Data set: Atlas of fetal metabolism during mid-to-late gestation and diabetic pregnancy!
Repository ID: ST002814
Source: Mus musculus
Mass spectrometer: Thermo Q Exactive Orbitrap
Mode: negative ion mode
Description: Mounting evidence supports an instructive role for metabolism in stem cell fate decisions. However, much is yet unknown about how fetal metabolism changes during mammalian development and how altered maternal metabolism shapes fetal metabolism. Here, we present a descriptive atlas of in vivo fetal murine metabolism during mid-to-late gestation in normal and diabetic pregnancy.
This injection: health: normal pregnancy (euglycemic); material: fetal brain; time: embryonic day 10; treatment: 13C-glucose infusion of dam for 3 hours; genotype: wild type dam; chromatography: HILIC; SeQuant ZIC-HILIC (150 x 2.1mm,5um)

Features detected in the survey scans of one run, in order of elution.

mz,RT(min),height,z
137.023,2.10,1.5e5,-
159.028,2.10,1.0e5,-
113.023,2.10,9.2e4,-
188.092,2.15,2.1e5,-
135.002,2.15,4.9e4,-
161.117,2.15,3.7e4,-
214.987,2.20,1.9e5,-
242.007,2.20,1.9e5,-
665.300,2.20,1.7e5,1
103.075,2.20,1.4e5,-
206.021,2.20,8.1e4,-
216.984,2.20,5.7e4,-
74.989,2.20,3.5e4,-
116.927,2.26,1.2e5,-
171.113,2.26,4.9e4,-
134.046,2.30,2.5e5,-
189.029,2.30,8.4e4,-
206.139,2.30,5.2e4,-
176.045,2.30,4.7e4,-
118.039,2.36,1.4e5,-
296.081,2.36,6.2e4,-
135.049,2.36,4.8e4,-
169.024,2.36,4.2e4,-
182.997,2.36,3.1e4,-
122.050,2.41,6.4e4,-
139.006,2.41,6.3e4,-
112.960,2.41,5.1e4,-
185.044,2.41,3.6e4,-
178.013,2.41,3.0e4,-
170.081,2.46,1.0e5,-
361.045,2.46,9.2e4,-
116.958,2.46,5.2e4,-
78.041,2.46,4.4e4,-
167.053,2.46,4.4e4,-
221.102,2.46,2.5e4,-
154.997,2.51,2.4e5,-
115.002,2.51,1.1e5,-
125.898,2.51,9.5e4,-
120.020,2.51,6.3e4,-
166.013,2.51,4.8e4,-
206.008,2.51,4.8e4,-
219.086,2.51,3.8e4,-
479.284,2.51,2.8e4,-
180.029,2.51,2.3e4,-
123.901,2.56,2.5e5,-
132.928,2.56,2.5e5,-
194.867,2.56,1.9e5,-
116.933,2.56,1.8e5,-
132.866,2.56,1.8e5,-
196.866,2.56,1.6e5,-
214.832,2.56,1.2e5,-
93.033,2.56,1.2e5,-
173.034,2.56,1.1e5,-
182.899,2.56,1.0e5,-
135.944,2.56,9.8e4,-
185.111,2.56,9.6e4,-
182.971,2.56,8.7e4,-
237.091,2.56,8.5e4,-
223.797,2.56,7.4e4,-
108.020,2.56,5.2e4,-
216.829,2.56,5.1e4,-
187.060,2.56,4.8e4,-
283.140,2.56,4.7e4,-
166.956,2.56,4.2e4,-
217.071,2.56,4.0e4,-
203.868,2.56,4.0e4,-
241.082,2.56,3.7e4,-
166.076,2.56,3.4e4,-
146.925,2.56,3.1e4,-
93.016,2.56,2.8e4,-
884.535,2.56,2.7e4,-
203.055,2.56,2.4e4,-
105.935,2.62,3.0e5,-
242.982,2.62,1.2e5,-
107.933,2.62,1.1e5,-
205.831,2.62,1.0e5,-
203.833,2.62,9.7e4,-
99.007,2.62,6.3e4,-
96.008,2.62,5.4e4,-
149.026,2.62,5.1e4,-
111.007,2.62,4.7e4,-
207.829,2.62,4.5e4,-
156.995,2.62,3.9e4,-
112.039,2.62,2.8e4,-
91.242,2.62,1.7e4,-
125.034,2.67,1.6e5,-
176.037,2.67,1.3e5,-
120.989,2.67,9.7e4,-
187.116,2.67,7.4e4,-
130.013,2.67,5.0e4,-
119.024,2.67,3.7e4,-
127.896,2.67,3.4e4,-
152.070,2.67,3.4e4,-
231.134,2.67,3.3e4,-
166.110,2.67,3.2e4,-
182.946,2.67,2.3e4,-
122.017,2.72,1.5e5,-
184.932,2.72,3.1e4,-
181.013,2.72,2.4e4,-
246.961,2.72,2.1e4,-
